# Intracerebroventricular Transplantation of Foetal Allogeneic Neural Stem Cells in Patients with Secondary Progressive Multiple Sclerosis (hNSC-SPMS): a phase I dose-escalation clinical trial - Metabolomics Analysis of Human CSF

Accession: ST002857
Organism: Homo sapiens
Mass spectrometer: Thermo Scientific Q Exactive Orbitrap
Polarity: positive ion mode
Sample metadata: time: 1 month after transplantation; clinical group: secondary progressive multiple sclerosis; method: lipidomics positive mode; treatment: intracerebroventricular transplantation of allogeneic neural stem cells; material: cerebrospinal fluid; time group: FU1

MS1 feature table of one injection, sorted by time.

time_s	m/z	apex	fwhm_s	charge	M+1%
12	612.560	2.5e5	7	-	-
12	450.664	2.4e5	7	-	-
12	310.876	2.3e5	9	-	-
12	508.623	2.3e5	7	-	-
12	214.836	1.9e5	7	-	-
13	436.775	2.3e5	9	-	-
13	472.686	2.1e5	7	-	-
13	458.822	1.7e5	10	-	-
13	434.778	1.6e5	7	-	-
13	438.772	1.5e5	7	-	-
14	502.747	2.4e5	9	-	-
14	329.007	2.3e5	6	-	-
14	460.820	2.2e5	11	-	-
14	478.702	1.7e5	9	-	-
14	500.750	1.6e5	9	-	-
14	586.747	1.5e5	11	-	-
17	504.629	2.6e5	7	-	-
17	330.753	2.1e5	7	-	-
17	250.920	2.0e5	9	-	-
18	646.786	2.6e5	9	-	-
18	308.879	2.5e5	9	-	-
18	276.962	2.5e5	10	-	-
18	704.745	2.3e5	7	-	-
18	434.803	2.3e5	7	-	-
18	496.929	2.2e5	10	-	-
18	924.712	2.1e5	9	-	-
18	412.756	2.1e5	7	-	-
18	518.804	2.1e5	7	-	-
18	506.825	2.1e5	12	-	-
18	516.807	1.9e5	6	-	-
18	472.885	1.9e5	7	-	-
18	376.845	1.9e5	6	-	-
18	149.018	1.8e5	16	-	-
18	494.760	1.8e5	7	-	-
18	576.762	1.8e5	9	-	-
18	898.670	1.8e5	7	-	-
18	288.980	1.6e5	11	-	-
18	862.758	1.5e5	9	-	-
18	474.882	1.5e5	7	-	-
18	588.828	1.5e5	7	-	-
18	294.842	1.4e5	7	-	-
18	296.839	1.3e5	7	-	-
18	165.013	1.3e5	14	-	-
19	832.839	2.5e5	10	-	-
19	320.858	2.5e5	11	-	-
19	207.014	2.4e5	14	-	-
19	540.851	2.4e5	11	-	-
19	520.974	2.3e5	10	-	-
19	380.813	2.2e5	10	-	-
19	542.849	2.2e5	11	-	-
19	240.852	2.0e5	9	-	-
19	890.798	1.9e5	9	-	-
19	886.804	1.9e5	9	-	-
19	600.807	1.8e5	7	-	-
19	946.759	1.8e5	9	-	-
19	306.906	1.7e5	9	-	-
19	413.005	1.5e5	12	-	-
19	1006.716	1.4e5	7	-	-
20	910.848	2.5e5	9	-	-
20	606.797	2.5e5	11	-	-
20	584.750	2.2e5	12	-	-
20	634.919	2.2e5	9	-	-
20	389.040	2.2e5	10	-	-
20	666.753	2.1e5	10	-	-
20	506.912	2.0e5	5	-	-
20	484.864	2.0e5	10	-	-
20	438.971	1.9e5	11	-	-
20	646.897	1.8e5	9	-	-
20	402.887	1.8e5	10	-	-
20	383.089	1.8e5	6	-	-
20	748.757	1.7e5	10	-	-
20	232.103	1.7e5	7	-	-
20	328.035	1.6e5	5	-	-
20	624.851	1.6e5	10	-	-
20	528.788	1.6e5	12	-	-
20	306.824	1.5e5	12	-	-
20	577.011	1.5e5	6	-	-
20	610.791	1.4e5	7	-	-
21	566.893	2.6e5	10	-	-
21	982.980	2.6e5	4	-	-
21	384.832	2.6e5	12	-	-
21	688.800	2.4e5	10	-	-
21	554.999	2.3e5	5	-	-
21	386.829	2.3e5	12	-	-
21	426.930	2.3e5	11	-	-
21	530.956	2.2e5	5	-	-
21	670.940	2.1e5	5	-	-
21	355.083	2.0e5	7	-	-
21	342.931	1.6e5	6	-	-
21	286.943	1.5e5	6	-	-
23	450.949	2.6e5	7	-	-
23	231.663	2.6e5	6	-	-
23	530.899	2.6e5	4	-	-
23	784.895	2.3e5	5	-	-
23	530.872	2.2e5	5	-	-
23	254.983	2.2e5	9	-	-
23	616.992	2.1e5	5	-	-
23	805.042	2.1e5	7	-	-
23	286.860	2.1e5	5	-	-
23	500.992	1.9e5	7	-	-
23	395.027	1.9e5	5	-	-
23	776.985	1.8e5	4	-	-
23	612.900	1.7e5	5	-	-
23	184.977	1.7e5	6	-	-
23	582.994	1.6e5	9	-	-
23	228.021	1.5e5	10	-	-
24	472.940	2.4e5	5	-	-
24	726.935	2.4e5	6	-	-
24	355.028	2.4e5	5	-	-
24	390.936	2.1e5	5	-	-
24	204.967	1.2e5	5	-	-
25	265.035	2.5e5	5	-	-
25	441.224	2.2e5	9	-	-
25	399.177	1.8e5	7	-	-
25	286.996	1.5e5	33	-	-
25	423.214	1.3e5	7	-	-
25	341.033	1.3e5	5	-	-
25	287.017	1.2e5	5	-	-
25	304.962	1.2e5	6	-	-
25	334.235	1.1e5	5	-	-
25	236.162	1.0e5	5	-	-
25	315.177	7.1e4	8	-	-
26	352.968	1.1e5	29	-	-
26	204.993	8.4e4	10	-	-
28	298.178	9.6e4	5	-	-
28	413.090	3.5e4	28	-	-
29	501.086	2.5e5	26	1	39
29	519.196	2.4e5	5	1	35
29	228.196	1.6e5	9	-	-
29	397.201	1.6e5	5	-	-
29	295.117	1.5e5	5	-	-
29	135.080	8.6e4	6	-	-
29	163.075	7.3e4	6	-	-
29	680.979	7.0e4	15	-	-
29	529.291	6.5e4	6	-	-
29	614.953	5.7e4	14	-	-
29	762.982	5.3e4	14	-	-
29	288.030	4.9e4	11	-	-
29	858.990	4.8e4	6	-	-
29	488.300	4.7e4	8	-	-
29	297.006	4.3e4	15	-	-
29	451.002	4.1e4	27	-	-
29	550.972	3.1e4	10	-	-
30	739.021	1.4e5	15	1	34
30	672.995	9.6e4	15	-	-
30	821.023	7.8e4	13	-	-
30	598.977	6.7e4	20	-	-
30	427.068	6.0e4	14	-	-
30	903.026	4.9e4	10	-	-
30	272.017	3.6e4	13	-	-
31	508.990	2.2e5	25	1	15
31	330.008	2.2e5	36	-	-
31	657.018	1.8e5	18	1	43
31	206.027	1.1e5	45	-	-
31	180.978	6.7e4	75	-	-
31	147.113	4.7e4	18	-	-
31	844.984	4.4e4	12	-	-
31	837.001	3.1e4	12	-	-
33	249.001	1.3e5	46	-	-
33	353.069	1.0e5	8	-	-
33	781.009	2.6e4	5	-	-
34	228.268	2.3e5	9	1	14
34	192.138	4.5e4	5	-	-
34	617.005	3.8e4	14	-	-
34	699.007	3.1e4	12	-	-
35	590.993	1.5e5	19	1	18
35	452.998	8.3e4	24	-	-
35	222.005	7.2e4	45	-	-
35	241.141	6.9e4	8	-	-
35	375.094	2.4e4	10	-	-
35	442.228	2.3e4	12	-	-
37	426.987	1.9e5	32	-	-
37	183.011	6.7e4	42	-	-
37	535.001	6.2e4	17	-	-
37	370.995	4.8e4	27	-	-
38	429.047	2.5e5	6	1	27
38	248.004	1.2e5	45	-	-
38	355.028	1.0e5	8	1	23
38	363.015	5.9e4	6	-	-
38	341.050	5.0e4	10	-	-
38	415.151	5.0e4	9	-	-
38	505.198	4.1e4	20	-	-
38	225.148	4.1e4	8	-	-
38	451.209	2.7e4	5	-	-
38	416.127	2.4e4	8	-	-
38	140.068	2.3e4	8	-	-
38	466.980	2.2e4	10	-	-
39	288.992	1.3e5	36	-	-
39	407.101	5.3e4	5	-	-
39	158.154	3.9e4	8	-	-
39	487.280	3.6e4	6	-	-
39	553.021	3.5e4	36	-	-
39	358.066	2.9e4	10	-	-
39	237.079	2.5e4	11	-	-
41	265.053	2.6e5	6	-	-
41	345.046	1.2e5	8	-	-
41	331.188	1.0e5	5	-	-
41	339.042	7.2e4	9	-	-
41	286.037	6.6e4	6	-	-
41	367.028	4.9e4	8	-	-
41	367.041	4.7e4	5	-	-
41	348.990	4.5e4	8	-	-
41	327.008	4.1e4	5	-	-
41	287.034	4.0e4	6	-	-
41	385.119	3.8e4	5	-	-
41	369.262	3.6e4	14	-	-
41	326.064	3.4e4	5	-	-
41	531.033	3.3e4	5	-	-
41	345.059	3.1e4	5	-	-
41	449.031	2.8e4	5	-	-
41	651.001	2.0e4	6	-	-
41	154.097	2.0e4	10	-	-
42	279.030	7.7e4	8	-	-
42	241.036	5.7e4	80	-	-
42	361.024	3.5e4	6	-	-
43	363.955	5.2e4	37	-	-
43	221.117	4.6e4	8	-	-
43	283.263	2.1e4	36	-	-
43	206.989	2.0e4	28	-	-
43	289.980	1.8e4	23	-	-
44	360.958	5.3e4	33	-	-
44	165.001	3.3e4	26	-	-
44	211.144	2.5e4	37	-	-
44	171.113	1.9e4	22	-	-
46	283.030	2.6e5	6	-	-
46	282.049	2.4e5	6	-	-
46	228.021	2.3e5	8	-	-
46	289.059	2.0e5	8	-	-
46	283.047	1.9e5	6	-	-
46	317.089	1.9e5	6	-	-
46	271.048	1.9e5	8	-	-
46	229.019	1.7e5	8	-	-
46	266.069	1.5e5	6	-	-
46	397.083	1.5e5	6	-	-
46	249.057	1.5e5	8	-	-
46	250.055	1.4e5	8	-	-
46	230.000	1.3e5	6	-	-
46	284.120	1.3e5	9	-	-
46	251.037	1.3e5	5	-	-
46	333.118	1.3e5	6	-	-
46	331.105	1.3e5	6	-	-
46	329.126	1.2e5	8	-	-
46	285.117	1.2e5	8	-	-
46	209.011	1.1e5	6	-	-
46	137.719	1.1e5	6	-	-
46	334.116	1.1e5	6	-	-
46	230.981	9.6e4	9	-	-
46	375.030	9.5e4	5	-	-
46	210.991	8.2e4	6	-	-
46	302.057	7.9e4	8	-	-
46	230.998	7.8e4	8	-	-
46	286.099	7.7e4	9	-	-
46	252.035	7.4e4	8	-	-
46	265.089	7.3e4	10	-	-
46	419.065	7.0e4	6	-	-
46	359.119	6.5e4	8	-	-
46	253.016	6.5e4	9	-	-
46	253.996	6.4e4	6	-	-
46	266.087	6.2e4	9	-	-
46	287.097	6.1e4	8	-	-
46	254.014	5.3e4	6	-	-
46	343.088	4.8e4	5	-	-
46	288.079	4.8e4	9	-	-
46	208.031	4.6e4	8	-	-
46	270.068	4.4e4	9	-	-
46	523.049	3.8e4	6	-	-
46	209.153	3.3e4	18	-	-
47	338.108	8.8e4	8	-	-
47	192.979	4.6e4	9	-	-
47	513.006	4.4e4	28	-	-
47	595.010	2.5e4	24	-	-
48	456.167	1.5e5	11	-	-
48	471.018	7.2e4	39	-	-
48	206.077	6.4e4	53	-	-
48	486.995	6.0e4	35	-	-
48	299.220	3.7e4	10	-	-
48	183.098	3.4e4	39	-	-
48	277.106	3.2e4	5	-	-
48	241.216	2.3e4	35	-	-
49	397.201	2.2e5	8	1	27
49	446.253	1.8e5	9	-	-
49	295.117	1.8e5	6	-	-
49	846.440	1.4e5	5	1	48
49	519.196	1.3e5	8	1	28
49	135.080	1.1e5	8	-	-
49	488.300	9.4e4	9	-	-
49	455.253	7.8e4	6	-	-
49	529.291	7.4e4	9	-	-
49	516.332	6.5e4	11	-	-
49	504.296	5.7e4	8	-	-
49	490.280	5.7e4	9	-	-
49	255.193	5.2e4	8	-	-
49	226.109	4.9e4	59	-	-
49	133.065	3.0e4	6	-	-
49	472.981	2.6e4	6	-	-
49	494.173	2.4e4	35	-	-
49	284.295	2.4e4	37	-	-
49	528.983	2.3e4	13	-	-
51	183.061	1.3e5	72	-	-
51	431.004	6.2e4	30	1	35
51	281.952	4.3e4	42	-	-
51	448.117	3.8e4	41	-	-
51	362.957	3.5e4	36	-	-
51	540.147	2.4e4	34	-	-
51	446.980	2.1e4	19	-	-
51	635.024	2.0e4	6	-	-
51	126.022	2.0e4	17	-	-
51	148.133	1.9e4	22	-	-
51	420.331	1.6e4	22	-	-
52	389.015	1.0e5	55	-	-
52	227.106	6.0e4	78	-	-
52	435.214	2.4e4	6	-	-
52	405.995	2.1e4	18	-	-
53	202.056	4.6e4	56	-	-
53	199.075	2.2e4	21	-	-
53	612.164	2.0e4	17	-	-
53	206.175	1.8e4	18	-	-
55	142.035	2.4e5	64	1	13
55	199.039	4.2e4	58	-	-
55	264.172	2.6e4	28	-	-
55	154.097	2.3e4	22	-	-
55	168.102	2.2e4	34	-	-
56	160.045	5.5e4	56	-	-
56	198.989	5.4e4	42	-	-
56	353.069	5.0e4	10	-	-
57	200.201	4.2e4	7	-	-
57	307.063	2.8e4	25	-	-
57	182.032	2.5e4	26	-	-
57	242.089	1.6e4	12	-	-
57	168.113	1.3e4	14	-	-
58	318.240	5.8e4	12	-	-
58	486.095	5.8e4	7	-	-
58	320.256	3.5e4	7	-	-
58	280.263	3.0e4	7	-	-
58	327.020	1.8e4	17	-	-
58	140.068	1.3e4	7	-	-
60	228.269	2.5e5	9	1	16
60	301.141	1.7e5	8	1	20
61	489.224	4.8e4	28	-	-
61	390.017	3.5e4	53	-	-
61	348.039	3.2e4	28	-	-
61	155.118	1.6e4	13	-	-
62	158.012	1.2e5	40	-	-
62	457.198	3.6e4	21	-	-
62	439.187	3.5e4	14	-	-
62	363.156	2.7e4	21	-	-
62	472.020	2.4e4	31	-	-
62	364.979	2.4e4	18	-	-
62	424.217	2.2e4	14	-	-
62	569.192	2.1e4	22	-	-
62	483.154	2.0e4	21	-	-
62	301.044	1.9e4	12	-	-
62	277.008	1.6e4	13	-	-
64	413.073	2.0e5	13	-	-
64	429.047	8.0e4	12	-	-
64	505.198	4.0e4	28	-	-
64	415.069	3.4e4	13	-	-
64	381.167	2.7e4	14	-	-
64	499.245	2.5e4	14	-	-
64	176.023	1.8e4	16	-	-
65	487.092	1.4e5	9	1	42
65	297.204	1.1e5	5	-	-
65	503.065	8.7e4	8	1	44
65	179.076	6.9e4	60	-	-
65	269.211	5.5e4	101	-	-
65	465.110	3.4e4	5	-	-
65	442.228	2.5e4	17	-	-
65	300.024	2.5e4	21	-	-
65	329.268	2.2e4	8	-	-
65	341.068	2.0e4	12	-	-
65	304.078	1.7e4	14	-	-
66	385.119	4.2e4	6	-	-
66	487.280	3.1e4	10	-	-
66	487.188	2.5e4	13	-	-
66	448.100	2.5e4	6	-	-
66	305.109	1.9e4	10	-	-
66	743.239	1.8e4	27	-	-
66	146.154	1.7e4	12	-	-
66	261.030	1.6e4	12	-	-
66	186.149	1.5e4	9	-	-
68	241.086	1.3e5	97	-	-
68	404.993	7.7e4	49	-	-
68	244.103	6.9e4	79	-	-
68	331.188	6.3e4	8	-	-
68	346.126	2.8e4	17	-	-
68	471.214	2.7e4	18	-	-
68	262.150	2.7e4	25	-	-
68	243.119	2.6e4	31	-	-
68	218.107	2.5e4	30	-	-
68	228.232	2.1e4	30	-	-
68	239.149	1.9e4	27	-	-
68	326.025	1.7e4	12	-	-
69	349.000	7.7e4	46	-	-
69	327.253	6.6e4	32	-	-
69	221.117	5.1e4	10	-	-
69	201.063	3.1e4	37	-	-
69	391.012	3.1e4	36	-	-
70	359.056	8.5e4	15	-	-
70	670.217	4.8e4	47	1	69
70	367.245	4.0e4	46	-	-
